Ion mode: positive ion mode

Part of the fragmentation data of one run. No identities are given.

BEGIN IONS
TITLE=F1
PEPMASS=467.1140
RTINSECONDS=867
111.082 1
123.123 1
133.110 1
135.071 1
135.103 1
163.043 1
169.066 2
180.183 1
271.301 1
285.280 1
298.318 1
341.031 1
436.292 1
467.115 100
END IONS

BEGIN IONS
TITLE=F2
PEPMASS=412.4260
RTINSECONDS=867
81.074 1
95.090 2
109.106 1
212.244 27
213.248 4
226.220 1
227.209 11
230.256 100
231.258 11
394.412 2
END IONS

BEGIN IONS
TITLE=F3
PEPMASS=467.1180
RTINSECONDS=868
181.033 1
200.240 1
200.257 1
226.184 1
239.923 1
284.274 1
298.320 2
298.366 1
330.219 1
467.114 100
END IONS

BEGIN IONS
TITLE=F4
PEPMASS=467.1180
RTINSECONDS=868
135.115 1
200.247 1
217.166 1
225.121 1
252.099 1
292.687 1
298.320 1
338.364 1
374.322 1
396.440 1
467.115 100
END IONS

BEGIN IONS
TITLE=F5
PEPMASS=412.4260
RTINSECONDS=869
81.075 1
95.088 2
212.246 22
213.247 2
226.221 2
227.211 5
228.216 1
230.256 100
231.258 14
394.411 1
395.416 1
END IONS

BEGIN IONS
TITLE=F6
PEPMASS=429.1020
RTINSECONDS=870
73.051 61
74.053 7
135.054 20
147.071 100
149.053 51
150.056 22
193.000 12
207.039 18
273.270 14
324.999 58
325.995 17
326.996 16
341.031 37
344.022 13
END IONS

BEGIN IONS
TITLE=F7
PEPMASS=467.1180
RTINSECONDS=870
88.080 1
89.061 1
199.180 1
268.280 1
298.322 1
299.319 1
302.904 1
304.038 1
306.974 1
384.313 1
385.171 1
441.037 1
452.333 1
467.115 100
END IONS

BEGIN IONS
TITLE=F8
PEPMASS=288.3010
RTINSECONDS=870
70.068 35
88.079 100
88.119 8
89.069 13
102.092 10
106.090 76
107.091 15
171.026 6
178.972 5
240.955 4
249.004 14
270.291 10
272.298 6
288.299 70
END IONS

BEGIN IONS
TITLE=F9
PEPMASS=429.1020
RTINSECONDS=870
73.050 44
95.090 9
109.104 9
121.108 6
147.071 100
149.050 54
150.050 12
150.062 14
191.006 17
207.042 23
209.044 10
324.998 22
341.025 11
342.033 17
END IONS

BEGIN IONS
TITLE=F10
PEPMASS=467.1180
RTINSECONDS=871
78.045 2
88.078 1
103.084 1
117.068 1
130.167 1
153.011 1
214.851 1
254.287 1
269.250 1
372.441 1
385.201 1
401.234 2
402.825 1
467.115 100
END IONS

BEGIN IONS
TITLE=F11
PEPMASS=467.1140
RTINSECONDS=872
111.083 2
138.991 3
186.103 2
200.244 2
251.077 2
269.118 2
289.109 2
298.321 3
301.284 2
307.227 2
348.042 2
425.299 2
454.826 2
467.120 100
END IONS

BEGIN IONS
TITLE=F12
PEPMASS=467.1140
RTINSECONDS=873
55.055 3
102.098 7
176.978 3
200.153 3
214.068 3
244.271 3
266.111 3
298.318 5
299.325 7
307.180 3
341.022 3
419.126 3
450.428 5
467.115 100
END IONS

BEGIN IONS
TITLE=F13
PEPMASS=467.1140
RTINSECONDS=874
131.086 3
135.122 4
159.038 4
200.239 4
257.105 5
266.028 5
267.234 6
271.277 7
291.116 4
302.252 6
307.185 5
323.147 4
383.303 5
467.114 100
END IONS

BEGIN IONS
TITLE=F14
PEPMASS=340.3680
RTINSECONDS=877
72.087 5
83.087 5
88.079 28
96.940 5
97.066 7
97.105 5
100.079 5
101.062 5
102.097 44
107.090 8
109.107 5
197.220 9
200.103 7
340.367 100
END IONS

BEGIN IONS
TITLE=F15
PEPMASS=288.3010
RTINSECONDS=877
69.094 12
70.068 35
88.080 100
102.096 6
106.091 62
107.095 4
133.011 5
150.075 5
222.942 10
244.270 7
248.993 10
252.949 5
270.291 5
288.299 74
END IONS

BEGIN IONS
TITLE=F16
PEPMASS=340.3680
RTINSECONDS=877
79.057 5
85.107 6
88.079 50
93.074 9
97.071 6
102.077 6
102.097 23
116.059 7
116.111 14
121.107 5
138.056 8
200.203 5
257.264 6
340.368 100
END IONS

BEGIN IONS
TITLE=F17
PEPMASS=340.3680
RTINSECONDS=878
58.040 6
71.088 6
79.058 6
81.078 11
83.090 8
88.079 52
91.060 6
97.108 8
102.093 6
102.140 5
111.089 6
116.055 14
116.110 18
340.366 100
END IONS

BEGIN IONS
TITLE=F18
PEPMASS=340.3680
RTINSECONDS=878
70.070 7
83.090 16
88.081 9
95.092 9
97.073 6
100.080 8
102.095 37
107.091 6
116.112 15
130.133 7
139.122 6
173.191 16
194.106 7
340.368 100
END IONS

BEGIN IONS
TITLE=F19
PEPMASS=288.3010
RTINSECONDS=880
68.050 8
70.068 43
71.071 15
71.092 9
85.030 8
88.081 100
102.096 10
106.091 69
178.971 8
222.938 11
248.995 14
250.974 8
270.282 10
288.302 47
END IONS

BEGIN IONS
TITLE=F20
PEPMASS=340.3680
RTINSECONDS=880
81.074 5
83.091 21
88.079 33
93.074 13
96.087 6
100.079 16
102.095 11
104.099 7
116.111 8
117.976 14
121.113 10
144.139 6
270.290 18
340.371 100
END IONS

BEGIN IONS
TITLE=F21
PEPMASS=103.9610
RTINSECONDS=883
65.039 37
65.046 21
65.047 6
67.059 21
92.052 100
93.060 40
END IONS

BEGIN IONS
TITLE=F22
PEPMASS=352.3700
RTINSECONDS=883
69.073 1
84.084 1
86.101 29
87.105 1
95.093 1
140.114 2
142.129 2
156.146 2
347.265 1
352.369 100
END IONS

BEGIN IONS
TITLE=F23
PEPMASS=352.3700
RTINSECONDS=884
84.085 1
85.106 1
86.101 26
87.104 1
112.081 1
140.114 1
142.128 2
156.145 3
170.158 1
270.069 1
352.369 100
END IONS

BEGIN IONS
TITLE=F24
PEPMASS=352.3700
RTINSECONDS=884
86.101 30
87.104 1
112.080 1
140.113 2
142.128 1
156.144 2
170.158 1
270.073 1
352.369 100
END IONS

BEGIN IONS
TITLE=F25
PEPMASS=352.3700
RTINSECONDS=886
81.076 1
84.084 1
86.101 25
87.105 2
95.091 1
96.094 1
140.113 2
142.126 1
156.144 1
170.160 1
212.013 1
270.068 1
352.368 100
END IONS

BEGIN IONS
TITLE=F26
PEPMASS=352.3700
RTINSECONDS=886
84.087 1
86.101 23
87.100 1
95.090 1
112.079 1
142.128 2
156.142 3
170.162 1
352.368 100
END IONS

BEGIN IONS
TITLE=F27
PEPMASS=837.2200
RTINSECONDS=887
221.093 1
281.064 1
837.219 100
END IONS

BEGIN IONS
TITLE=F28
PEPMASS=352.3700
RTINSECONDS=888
86.101 24
87.103 2
93.077 1
112.082 2
127.102 2
130.955 1
142.127 3
143.132 2
156.148 1
170.161 2
213.008 1
340.139 1
345.989 1
352.369 100
END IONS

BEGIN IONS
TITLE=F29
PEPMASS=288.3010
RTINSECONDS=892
70.068 45
71.074 4
71.086 7
88.079 100
89.083 8
102.098 8
106.091 74
120.061 4
151.131 5
198.892 4
203.002 4
270.279 6
270.301 4
288.297 48
END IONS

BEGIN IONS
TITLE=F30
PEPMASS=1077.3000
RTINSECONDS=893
1075.321 1
1077.300 100
END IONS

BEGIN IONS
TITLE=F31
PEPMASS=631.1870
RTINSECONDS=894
209.034 1
268.974 1
283.055 1
631.188 100
END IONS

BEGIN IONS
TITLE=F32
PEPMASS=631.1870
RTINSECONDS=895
269.007 1
631.186 100
END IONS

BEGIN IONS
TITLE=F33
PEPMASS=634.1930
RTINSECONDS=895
274.174 1
634.188 100
END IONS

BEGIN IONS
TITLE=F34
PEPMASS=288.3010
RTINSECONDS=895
70.069 24
85.106 11
88.080 100
102.095 11
106.091 65
107.092 6
178.974 11
222.948 22
248.997 9
250.977 27
252.959 10
268.994 9
270.287 26
288.301 45
END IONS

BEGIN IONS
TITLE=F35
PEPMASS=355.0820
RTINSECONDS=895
73.052 92
116.057 11
207.004 14
223.942 11
250.977 100
251.971 22
252.957 35
253.971 16
254.929 7
267.011 100
268.008 16
268.987 41
270.987 13
307.007 8
END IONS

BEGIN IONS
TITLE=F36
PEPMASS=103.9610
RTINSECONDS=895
66.053 17
78.036 25
91.047 23
92.054 100
93.064 86
END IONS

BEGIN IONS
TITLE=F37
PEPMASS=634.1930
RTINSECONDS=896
633.187 100
633.417 1
634.188 44
END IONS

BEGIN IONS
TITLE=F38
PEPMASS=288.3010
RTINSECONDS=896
70.069 29
71.089 6
85.103 8
86.063 7
88.079 100
102.095 8
106.092 71
178.967 12
222.925 7
222.944 11
240.950 6
250.975 21
252.957 7
288.297 27
END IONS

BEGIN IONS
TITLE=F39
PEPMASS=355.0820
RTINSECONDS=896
73.051 75
74.048 11
116.056 17
222.948 12
240.949 9
250.974 100
251.978 31
252.954 36
253.956 10
256.911 7
267.010 72
268.012 19
268.987 14
269.012 21
END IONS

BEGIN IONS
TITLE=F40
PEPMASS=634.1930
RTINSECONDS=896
183.039 1
377.199 1
622.074 2
632.194 2
634.187 100
END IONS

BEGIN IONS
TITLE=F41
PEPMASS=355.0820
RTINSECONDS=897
73.050 80
74.049 13
88.027 15
116.059 21
178.970 10
224.940 10
250.977 100
251.971 23
252.955 68
254.932 17
267.006 90
268.008 35
268.986 23
270.000 9
END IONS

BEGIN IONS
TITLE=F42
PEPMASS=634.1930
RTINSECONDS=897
264.284 1
456.906 1
634.186 100
END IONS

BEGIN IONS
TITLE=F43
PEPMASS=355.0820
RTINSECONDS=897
73.050 81
102.097 7
116.056 21
207.008 9
222.944 9
223.944 8
250.973 100
251.977 20
252.952 35
252.979 19
267.006 86
268.010 26
268.987 31
269.017 9
END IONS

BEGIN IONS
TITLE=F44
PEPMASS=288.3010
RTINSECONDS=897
70.067 41
71.083 9
85.107 18
88.079 93
106.091 100
149.085 9
178.968 14
205.022 10
206.026 9
222.943 22
248.997 17
250.973 20
270.281 26
288.300 70
END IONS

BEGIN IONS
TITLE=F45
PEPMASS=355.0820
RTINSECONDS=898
73.050 71
74.051 21
116.058 18
222.939 14
250.973 100
250.988 36
251.970 20
252.959 64
254.942 13
267.008 69
268.015 32
268.991 40
269.986 17
284.961 16
END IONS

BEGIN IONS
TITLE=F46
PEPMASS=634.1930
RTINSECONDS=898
87.033 1
147.072 2
195.078 1
264.275 1
278.290 1
438.124 1
467.412 2
632.223 2
632.649 1
634.191 100
END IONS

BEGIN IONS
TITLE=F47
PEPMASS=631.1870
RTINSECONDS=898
631.190 100
631.502 1
END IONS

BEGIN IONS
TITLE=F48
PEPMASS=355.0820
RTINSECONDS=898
73.050 66
88.026 34
116.059 28
118.919 10
222.945 9
250.976 100
252.953 37
254.945 16
267.007 47
268.008 31
268.990 8
269.004 16
285.023 13
325.003 9
END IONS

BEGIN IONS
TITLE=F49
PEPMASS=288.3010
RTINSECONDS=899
70.069 56
85.106 12
88.079 100
93.073 5
98.964 6
106.092 97
196.981 5
205.025 8
222.938 8
250.973 7
252.014 15
252.956 10
270.290 14
288.297 30
END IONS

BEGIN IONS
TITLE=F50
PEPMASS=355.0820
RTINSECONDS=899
73.051 79
88.024 13
116.057 14
221.061 13
222.942 11
250.977 100
251.975 45
252.960 35
252.978 12
254.932 21
267.005 90
268.013 38
269.006 42
270.981 17
END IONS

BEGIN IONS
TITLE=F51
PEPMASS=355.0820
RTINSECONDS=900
73.051 100
81.078 10
88.023 29
97.096 15
116.058 27
194.958 14
223.941 10
250.972 87
251.978 51
252.966 30
253.957 31
267.006 59
268.010 27
268.990 36
END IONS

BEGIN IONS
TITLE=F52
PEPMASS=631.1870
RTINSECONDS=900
166.173 1
208.044 1
264.281 3
273.020 1
285.057 1
318.222 1
358.066 1
387.295 1
495.478 1
614.639 1
629.372 1
631.190 100
END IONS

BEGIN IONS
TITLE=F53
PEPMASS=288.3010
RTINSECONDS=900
70.068 23
70.075 11
88.080 100
102.096 9
102.111 5
106.091 92
192.991 7
244.268 5
248.994 6
250.975 6
250.993 13
270.281 7
270.305 5
288.298 59
END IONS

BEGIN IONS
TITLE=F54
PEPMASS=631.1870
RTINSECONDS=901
210.033 1
211.968 1
221.087 1
252.000 1
264.278 1
265.278 1
267.002 1
293.224 1
344.010 1
437.069 1
515.734 1
619.180 2
619.664 1
631.189 100
END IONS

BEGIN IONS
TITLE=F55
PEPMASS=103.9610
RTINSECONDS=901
65.044 100
66.052 18
67.046 41
67.059 23
77.046 38
79.043 18
80.056 35
90.054 25
91.047 17
92.055 64
93.065 23
END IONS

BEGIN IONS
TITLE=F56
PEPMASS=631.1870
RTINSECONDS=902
81.076 2
97.107 1
147.074 2
264.274 1
282.292 1
283.067 1
283.286 1
313.213 1
313.293 1
349.203 1
371.175 1
389.435 1
582.493 2
631.188 100
END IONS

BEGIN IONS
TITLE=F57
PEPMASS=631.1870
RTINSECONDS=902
83.079 1
151.040 2
227.040 2
261.268 2
264.275 7
265.282 2
283.064 2
289.193 1
296.307 1
515.382 1
524.426 3
544.385 2
586.609 2
631.191 100
END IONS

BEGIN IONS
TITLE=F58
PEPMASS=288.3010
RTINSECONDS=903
70.069 50
88.079 100
102.097 22
106.090 95
106.134 7
109.039 7
147.007 7
224.249 5
244.269 7
248.997 25
252.952 15
267.019 7
270.286 27
288.299 68
END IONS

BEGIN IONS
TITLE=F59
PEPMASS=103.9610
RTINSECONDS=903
65.046 10
66.051 14
77.043 19
80.056 11
92.055 100
93.062 45
END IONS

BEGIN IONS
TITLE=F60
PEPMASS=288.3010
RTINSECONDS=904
70.069 32
71.093 3
85.105 7
88.080 100
102.096 8
106.090 65
145.002 5
176.994 4
203.005 5
205.012 3
207.001 5
207.024 3
248.995 3
288.297 21
END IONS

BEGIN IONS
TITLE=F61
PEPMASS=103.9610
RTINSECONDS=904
65.043 16
66.052 13
67.057 100
77.040 16
79.043 49
79.058 41
92.050 96
93.054 11
93.065 45
END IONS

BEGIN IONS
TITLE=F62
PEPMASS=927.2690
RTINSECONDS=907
357.082 1
927.269 100
END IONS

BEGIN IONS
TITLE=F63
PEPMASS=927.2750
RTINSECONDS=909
927.270 100
END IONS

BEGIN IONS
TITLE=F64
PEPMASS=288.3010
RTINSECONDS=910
68.050 9
70.068 56
71.090 7
85.104 8
88.080 100
102.097 19
106.090 79
118.093 10
178.973 18
248.998 8
250.979 7
270.281 16
271.300 7
288.299 37
END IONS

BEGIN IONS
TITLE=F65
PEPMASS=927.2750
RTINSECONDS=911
927.270 100
END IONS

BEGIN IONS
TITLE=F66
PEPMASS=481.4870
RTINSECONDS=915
88.079 29
89.081 2
212.247 3
240.241 100
241.243 13
242.255 28
243.260 4
252.237 1
253.236 2
254.258 2
451.473 1
END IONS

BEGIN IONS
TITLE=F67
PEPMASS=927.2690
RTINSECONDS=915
357.085 1
927.272 100
END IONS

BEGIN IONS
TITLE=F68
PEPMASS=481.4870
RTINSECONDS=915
72.049 2
88.080 28
89.082 5
212.247 3
240.241 100
241.244 16
242.257 30
243.260 2
252.243 1
254.256 2
END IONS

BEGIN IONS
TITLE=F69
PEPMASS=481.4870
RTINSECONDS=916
70.064 2
72.048 1
88.081 28
89.087 2
212.245 4
224.244 1
240.241 100
241.244 11
242.257 37
243.259 6
251.255 1
252.238 2
253.240 2
END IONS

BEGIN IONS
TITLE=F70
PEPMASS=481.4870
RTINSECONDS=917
72.050 1
76.082 1
88.080 25
212.243 2
224.243 1
240.241 100
241.245 12
242.256 28
243.257 6
244.263 1
252.241 3
282.270 1
END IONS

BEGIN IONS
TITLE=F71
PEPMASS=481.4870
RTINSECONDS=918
88.080 30
212.241 2
230.256 1
240.241 100
241.242 12
242.255 31
243.257 4
252.242 2
END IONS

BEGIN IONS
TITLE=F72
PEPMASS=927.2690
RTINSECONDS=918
356.075 1
357.072 1
825.101 1
927.271 100
END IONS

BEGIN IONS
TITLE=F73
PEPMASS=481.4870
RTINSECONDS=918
72.048 1
88.079 25
212.241 2
226.264 1
240.240 100
241.242 18
242.255 31
243.260 3
252.243 3
254.262 1
END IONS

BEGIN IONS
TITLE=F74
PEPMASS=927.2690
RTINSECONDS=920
267.011 1
282.068 1
341.026 1
345.028 1
654.195 1
774.424 1
927.270 100
END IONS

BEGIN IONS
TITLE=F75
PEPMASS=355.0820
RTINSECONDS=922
73.052 68
88.026 39
116.061 9
240.948 9
250.978 100
251.977 24
252.881 9
252.950 8
252.973 10
267.004 34
269.003 11
270.290 6
272.959 7
285.007 5
END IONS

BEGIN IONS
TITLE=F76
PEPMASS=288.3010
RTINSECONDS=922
70.068 43
71.090 13
88.080 100
102.098 9
106.090 58
179.011 9
222.940 11
248.995 29
249.976 10
249.998 9
250.974 26
252.949 13
270.285 12
288.298 32
END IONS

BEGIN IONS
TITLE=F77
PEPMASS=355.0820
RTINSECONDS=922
73.050 34
88.026 13
116.058 17
131.042 14
178.973 14
206.999 10
250.975 95
252.954 40
254.926 31
254.946 14
267.008 100
267.034 14
268.990 41
269.017 23
END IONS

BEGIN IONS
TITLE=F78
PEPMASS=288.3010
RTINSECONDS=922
70.069 24
71.089 17
88.079 77
89.078 9
102.094 27
106.092 100
170.002 8
203.014 20
206.999 10
248.998 17
250.979 31
252.954 15
270.286 8
288.302 94
END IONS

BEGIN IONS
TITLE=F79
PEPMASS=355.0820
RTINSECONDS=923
73.051 35
88.028 13
116.057 14
222.943 13
250.976 100
251.979 9
252.938 8
252.947 15
252.977 24
253.955 8
254.931 6
267.008 56
268.007 24
268.985 9
END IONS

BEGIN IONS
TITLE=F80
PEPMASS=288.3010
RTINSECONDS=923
70.069 37
85.107 8
88.080 100
102.098 16
106.091 65
176.991 15
178.974 8
194.973 9
222.949 18
248.995 28
250.971 21
250.984 29
270.288 10
288.303 26
END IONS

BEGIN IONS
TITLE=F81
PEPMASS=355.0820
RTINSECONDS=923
73.052 73
85.057 7
88.027 9
116.056 13
222.943 27
226.080 7
250.975 100
251.973 11
252.952 47
253.970 7
254.958 10
267.008 91
268.007 27
268.992 42
END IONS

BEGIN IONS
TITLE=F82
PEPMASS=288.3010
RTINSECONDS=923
70.068 29
88.081 100
102.099 16
106.092 67
178.975 32
179.011 55
203.009 11
205.025 22
222.946 14
240.959 11
244.267 17
248.997 20
270.279 33
288.301 58
END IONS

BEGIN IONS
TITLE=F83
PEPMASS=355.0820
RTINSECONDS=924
73.051 100
178.974 6
191.005 6
222.943 18
250.978 88
252.958 42
253.956 11
254.931 8
254.976 8
267.008 52
268.006 8
268.982 11
269.008 17
269.987 8
END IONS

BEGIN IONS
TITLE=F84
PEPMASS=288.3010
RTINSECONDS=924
70.069 60
71.087 10
88.079 100
99.094 16
106.090 65
167.869 10
174.128 23
178.972 23
205.027 14
222.947 11
248.991 12
250.000 10
250.976 75
267.031 11
END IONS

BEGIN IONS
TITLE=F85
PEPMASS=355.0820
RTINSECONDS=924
73.050 98
73.056 24
116.054 24
222.946 41
240.956 17
250.974 100
251.973 36
252.956 69
252.978 28
267.007 78
268.016 59
268.992 54
285.017 23
287.952 27
END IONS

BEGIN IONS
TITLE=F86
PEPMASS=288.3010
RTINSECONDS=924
70.069 24
88.079 100
102.100 18
106.093 42
176.994 8
178.972 18
203.006 11
205.017 34
207.007 20
222.948 10
238.938 13
248.999 25
250.977 28
252.954 16
END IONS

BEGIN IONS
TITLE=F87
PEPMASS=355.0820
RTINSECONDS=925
73.051 57
88.026 30
116.061 21
192.972 26
222.943 40
250.976 85
251.975 26
252.948 26
252.968 50
254.945 20
267.007 100
268.009 23
268.982 17
270.003 17
END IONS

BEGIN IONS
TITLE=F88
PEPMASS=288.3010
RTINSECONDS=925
70.071 54
88.080 100
102.093 16
106.091 87
107.096 13
179.005 10
205.023 23
248.998 21
250.003 8
250.980 31
252.949 8
254.932 7
271.299 7
288.298 49
END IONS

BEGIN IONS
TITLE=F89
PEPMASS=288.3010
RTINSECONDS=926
70.069 14
85.107 7
88.079 100
89.084 5
102.095 6
106.090 55
178.970 21
191.092 6
222.947 5
248.997 12
249.994 5
250.977 26
270.283 15
288.299 29
END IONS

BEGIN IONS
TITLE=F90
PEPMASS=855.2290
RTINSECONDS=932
855.228 100
END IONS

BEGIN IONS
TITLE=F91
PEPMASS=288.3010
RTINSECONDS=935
70.070 63
71.075 5
81.072 5
88.080 100
90.088 7
102.096 20
106.091 75
107.094 7
158.100 6
170.103 5
207.214 5
268.978 9
270.296 9
288.299 71
END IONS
